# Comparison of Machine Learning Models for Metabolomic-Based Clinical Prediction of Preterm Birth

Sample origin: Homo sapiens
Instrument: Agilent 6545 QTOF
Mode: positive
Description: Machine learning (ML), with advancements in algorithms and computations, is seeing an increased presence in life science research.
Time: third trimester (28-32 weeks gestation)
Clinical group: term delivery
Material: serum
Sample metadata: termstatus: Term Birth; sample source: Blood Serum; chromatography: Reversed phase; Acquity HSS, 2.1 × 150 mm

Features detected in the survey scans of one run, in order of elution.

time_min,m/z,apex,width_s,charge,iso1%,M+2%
14.88,317.267,3.4e2,8,-,-,-
14.93,619.489,5.5e2,12,-,-,-
14.93,653.427,4.6e2,12,-,-,-
14.94,423.250,4.4e2,22,-,-,-
15.05,98.961,2.2e3,2,-,-,-
15.05,90.507,1.9e3,2,-,-,-
15.05,139.987,1.7e3,2,-,-,-
15.05,115.964,1.4e3,2,-,-,-
15.05,140.995,1.2e3,2,-,-,-
15.05,114.956,4.8e2,3,-,-,-
15.06,365.134,4.9e2,1,-,-,-
15.10,294.938,3.3e2,6,-,-,-
15.52,943.987,3.7e2,36,-,-,-
15.59,430.913,3.6e2,10,-,-,-
15.70,959.961,4.2e2,29,-,-,-
15.76,943.987,4.0e2,30,-,-,-
16.24,959.962,3.3e2,17,-,-,-
16.74,959.961,4.0e2,42,-,-,-
17.31,925.015,3.5e2,9,-,-,-
17.69,959.961,3.6e2,42,-,-,-
18.02,925.014,3.3e2,12,-,-,-
18.35,959.961,3.3e2,29,-,-,-
18.43,959.961,3.9e2,4,-,-,-
18.56,959.961,3.4e2,17,-,-,-
